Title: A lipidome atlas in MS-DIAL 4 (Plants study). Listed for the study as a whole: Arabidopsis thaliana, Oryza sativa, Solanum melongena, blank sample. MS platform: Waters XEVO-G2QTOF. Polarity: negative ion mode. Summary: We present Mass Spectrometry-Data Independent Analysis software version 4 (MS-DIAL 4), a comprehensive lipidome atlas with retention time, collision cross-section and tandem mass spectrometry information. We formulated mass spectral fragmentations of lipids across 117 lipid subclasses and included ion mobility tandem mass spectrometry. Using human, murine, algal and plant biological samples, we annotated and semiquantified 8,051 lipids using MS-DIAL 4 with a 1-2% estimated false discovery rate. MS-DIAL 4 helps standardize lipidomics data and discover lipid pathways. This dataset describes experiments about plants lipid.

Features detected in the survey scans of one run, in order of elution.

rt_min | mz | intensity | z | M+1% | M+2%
6.32 | 101.934 | 5.2e2 | - | - | -
6.32 | 187.942 | 4.8e2 | - | - | -
6.32 | 695.472 | 4.7e2 | - | - | -
6.32 | 125.036 | 2.8e2 | - | - | -
6.32 | 102.935 | 2.6e2 | - | - | -
6.32 | 693.465 | 2.5e2 | - | - | -
6.33 | 720.466 | 3.2e2 | - | - | -
6.34 | 669.445 | 6.8e2 | - | - | -
6.34 | 953.509 | 3.8e2 | - | - | -
6.34 | 1051.520 | 3.6e2 | - | - | -
6.34 | 146.964 | 2.2e2 | - | - | -
6.34 | 594.481 | 4.7e2 | - | - | -
6.34 | 116.928 | 2.4e2 | - | - | -
6.34 | 1444.937 | 2.3e2 | - | - | -
6.34 | 142.886 | 2.2e2 | - | - | -
6.35 | 599.388 | 4.5e2 | - | - | -
6.35 | 204.937 | 3.0e2 | - | - | -
6.35 | 875.653 | 2.9e2 | - | - | -
6.36 | 828.652 | 6.4e2 | 1 | 35 | -
6.36 | 616.296 | 6.4e2 | - | - | -
6.36 | 127.054 | 2.7e2 | - | - | -
6.36 | 245.950 | 2.5e2 | - | - | -
6.36 | 872.577 | 2.5e2 | - | - | -
6.36 | 1346.001 | 2.4e2 | - | - | -
6.37 | 498.460 | 5.6e2 | - | - | -
6.37 | 638.385 | 2.8e2 | - | - | -
6.37 | 144.920 | 2.4e2 | - | - | -
6.38 | 903.910 | 5.9e2 | - | - | -
6.38 | 594.470 | 4.9e2 | - | - | -
6.38 | 144.880 | 3.7e2 | - | - | -
6.38 | 519.446 | 2.7e2 | - | - | -
6.38 | 137.006 | 2.2e2 | - | - | -
6.38 | 320.713 | 2.2e2 | - | - | -
6.39 | 195.811 | 6.3e2 | - | - | -
6.39 | 1443.940 | 3.3e2 | - | - | -
6.40 | 255.823 | 5.6e2 | - | - | -
6.40 | 1047.736 | 5.3e2 | - | - | -
6.40 | 199.806 | 4.8e2 | - | - | -
6.40 | 1074.735 | 4.3e2 | - | - | -
6.40 | 219.842 | 4.2e2 | - | - | -
6.40 | 733.477 | 4.2e2 | - | - | -
6.40 | 221.842 | 2.9e2 | - | - | -
6.41 | 524.509 | 6.0e2 | - | - | -
6.41 | 110.038 | 3.9e2 | - | - | -
6.41 | 136.050 | 3.5e2 | - | - | -
6.41 | 134.036 | 2.8e2 | - | - | -
6.41 | 107.025 | 2.6e2 | - | - | -
6.42 | 928.751 | 4.3e2 | - | - | -
6.42 | 148.053 | 3.7e2 | - | - | -
6.42 | 322.716 | 2.5e2 | - | - | -
6.44 | 911.695 | 4.7e2 | - | - | -
6.44 | 695.458 | 4.6e2 | - | - | -
6.44 | 231.932 | 4.5e2 | - | - | -
6.44 | 746.642 | 3.3e2 | - | - | -
6.44 | 764.599 | 3.0e2 | - | - | -
6.44 | 591.539 | 3.8e2 | - | - | -
6.44 | 259.819 | 3.1e2 | - | - | -
6.44 | 669.457 | 2.9e2 | - | - | -
6.44 | 871.557 | 2.2e2 | - | - | -
6.45 | 603.534 | 6.2e2 | - | - | -
6.45 | 730.630 | 4.5e2 | - | - | -
6.45 | 1075.737 | 4.0e2 | - | - | -
6.45 | 912.708 | 3.2e2 | - | - | -
6.45 | 1074.752 | 3.1e2 | - | - | -
6.45 | 144.919 | 2.7e2 | - | - | -
6.45 | 764.616 | 2.5e2 | - | - | -
6.45 | 124.052 | 4.9e2 | - | - | -
6.45 | 768.675 | 3.0e2 | - | - | -
6.46 | 756.654 | 6.5e2 | 1 | 47 | -
6.46 | 691.434 | 2.4e2 | - | - | -
6.46 | 1083.771 | 5.3e2 | - | - | -
6.46 | 1442.928 | 4.9e2 | - | - | -
6.46 | 162.892 | 3.6e2 | - | - | -
6.47 | 219.846 | 3.8e2 | - | - | -
6.47 | 869.560 | 4.9e2 | - | - | -
6.47 | 604.541 | 3.1e2 | - | - | -
6.47 | 561.496 | 2.4e2 | - | - | -
6.47 | 123.055 | 4.2e2 | - | - | -
6.47 | 731.647 | 2.8e2 | - | - | -
6.48 | 581.497 | 5.2e2 | - | - | -
6.48 | 134.036 | 4.4e2 | - | - | -
6.48 | 423.385 | 3.5e2 | - | - | -
6.48 | 199.803 | 3.4e2 | - | - | -
6.48 | 451.415 | 3.1e2 | - | - | -
6.49 | 882.648 | 4.2e2 | - | - | -
6.49 | 786.668 | 3.9e2 | - | - | -
6.49 | 106.043 | 4.2e2 | - | - | -
6.49 | 718.592 | 4.0e2 | - | - | -
6.49 | 785.667 | 3.0e2 | - | - | -
6.49 | 780.679 | 2.4e2 | - | - | -
6.50 | 806.667 | 5.0e2 | - | - | -
6.50 | 731.638 | 4.3e2 | - | - | -
6.50 | 1011.767 | 4.1e2 | 1 | 75 | -
6.50 | 766.626 | 3.0e2 | - | - | -
6.50 | 144.880 | 4.9e2 | - | - | -
6.50 | 582.504 | 3.5e2 | - | - | -
6.50 | 122.037 | 2.9e2 | - | - | -
6.51 | 467.412 | 5.9e2 | - | - | -
6.51 | 123.057 | 4.6e2 | - | - | -
6.51 | 759.657 | 4.4e2 | - | - | -
6.51 | 655.531 | 4.6e2 | - | - | -
6.51 | 695.468 | 4.0e2 | - | - | -
6.51 | 764.685 | 3.0e2 | - | - | -
6.52 | 693.454 | 4.3e2 | - | - | -
6.52 | 219.846 | 4.3e2 | - | - | -
6.52 | 619.562 | 2.3e2 | - | - | -
6.52 | 121.040 | 2.2e2 | - | - | -
6.52 | 952.639 | 2.2e2 | - | - | -
6.52 | 144.926 | 3.7e2 | - | - | -
6.52 | 874.687 | 3.5e2 | - | - | -
6.52 | 112.998 | 3.2e2 | - | - | -
6.53 | 938.545 | 6.3e2 | - | - | -
6.53 | 671.467 | 4.1e2 | - | - | -
6.53 | 922.650 | 2.8e2 | - | - | -
6.53 | 226.895 | 2.4e2 | - | - | -
6.53 | 199.807 | 3.5e2 | - | - | -
6.53 | 630.519 | 3.0e2 | - | - | -
6.53 | 120.056 | 2.9e2 | - | - | -
6.53 | 150.065 | 2.3e2 | - | - | -
6.54 | 150.067 | 2.9e2 | - | - | -
6.54 | 1442.900 | 2.4e2 | - | - | -
6.54 | 952.510 | 2.2e2 | - | - | -
6.54 | 873.695 | 6.8e2 | - | - | -
6.54 | 634.500 | 3.5e2 | - | - | -
6.54 | 452.452 | 3.3e2 | - | - | -
6.54 | 320.719 | 2.7e2 | - | - | -
6.54 | 259.817 | 2.6e2 | - | - | -
6.54 | 959.751 | 2.5e2 | - | - | -
6.55 | 257.822 | 6.5e2 | - | - | -
6.55 | 517.459 | 6.5e2 | - | - | -
6.55 | 451.449 | 4.7e2 | - | - | -
6.55 | 110.036 | 2.3e2 | - | - | -
6.56 | 869.555 | 5.8e2 | - | - | -
6.56 | 195.811 | 5.6e2 | - | - | -
6.56 | 695.476 | 3.5e2 | - | - | -
6.56 | 102.931 | 2.3e2 | - | - | -
6.57 | 609.486 | 6.2e2 | - | - | -
6.57 | 106.044 | 4.8e2 | - | - | -
6.58 | 634.514 | 3.9e2 | - | - | -
6.58 | 585.493 | 2.9e2 | - | - | -
6.60 | 676.512 | 5.8e2 | - | - | -
6.60 | 649.500 | 4.9e2 | - | - | -
6.60 | 698.542 | 2.4e2 | - | - | -
6.62 | 110.041 | 4.3e2 | - | - | -
6.62 | 231.928 | 3.7e2 | - | - | -
6.62 | 125.033 | 3.4e2 | - | - | -
6.62 | 200.862 | 2.9e2 | - | - | -
6.63 | 706.341 | 5.9e2 | - | - | -
6.63 | 1445.940 | 5.4e2 | - | - | -
6.63 | 144.921 | 5.1e2 | - | - | -
6.65 | 623.486 | 6.7e2 | - | - | -
6.65 | 583.477 | 5.3e2 | - | - | -
6.65 | 101.938 | 2.9e2 | - | - | -
6.67 | 159.976 | 5.4e2 | - | - | -
6.67 | 733.423 | 3.4e2 | - | - | -
6.67 | 195.809 | 3.3e2 | - | - | -
6.67 | 257.817 | 3.2e2 | - | - | -
6.69 | 106.038 | 3.6e2 | - | - | -
6.70 | 187.940 | 3.3e2 | - | - | -
6.70 | 951.513 | 2.3e2 | - | - | -
6.71 | 595.510 | 5.9e2 | 1 | 56 | -
6.71 | 144.882 | 3.8e2 | - | - | -
6.72 | 880.671 | 3.2e2 | - | - | -
6.73 | 777.542 | 5.8e2 | - | - | -
6.73 | 115.918 | 2.2e2 | - | - | -
6.73 | 889.711 | 6.4e2 | - | - | -
6.73 | 742.657 | 6.0e2 | - | - | -
6.73 | 782.695 | 5.6e2 | 1 | 68 | -
6.73 | 465.475 | 3.5e2 | - | - | -
6.74 | 680.552 | 5.9e2 | - | - | -
6.74 | 764.605 | 2.4e2 | - | - | -
6.74 | 197.809 | 5.5e2 | - | - | -
6.74 | 774.665 | 3.0e2 | - | - | -
6.74 | 937.534 | 5.3e2 | 1 | 68 | 67
6.75 | 588.519 | 3.8e2 | - | - | -
6.75 | 1085.779 | 3.3e2 | - | - | -
6.75 | 938.527 | 3.2e2 | - | - | -
6.75 | 322.718 | 3.1e2 | - | - | -
6.75 | 122.033 | 2.6e2 | - | - | -
6.75 | 773.654 | 2.4e2 | - | - | -
6.75 | 669.449 | 2.3e2 | - | - | -
6.75 | 799.676 | 3.4e2 | - | - | -
6.75 | 866.648 | 3.2e2 | - | - | -
6.75 | 320.716 | 2.5e2 | - | - | -
6.76 | 1444.950 | 6.4e2 | - | - | -
6.76 | 257.817 | 5.1e2 | - | - | -
6.76 | 102.933 | 3.6e2 | - | - | -
6.76 | 777.531 | 3.5e2 | - | - | -
6.76 | 913.711 | 3.5e2 | - | - | -
6.76 | 110.032 | 3.2e2 | - | - | -
6.76 | 106.042 | 4.3e2 | - | - | -
6.76 | 134.036 | 3.9e2 | - | - | -
6.76 | 259.821 | 2.3e2 | - | - | -
6.77 | 187.945 | 3.4e2 | - | - | -
6.77 | 972.770 | 2.5e2 | - | - | -
6.77 | 245.953 | 2.2e2 | - | - | -
6.77 | 705.487 | 3.0e2 | - | - | -
6.77 | 596.519 | 2.3e2 | - | - | -
6.78 | 231.932 | 4.0e2 | - | - | -
6.78 | 221.842 | 3.2e2 | - | - | -
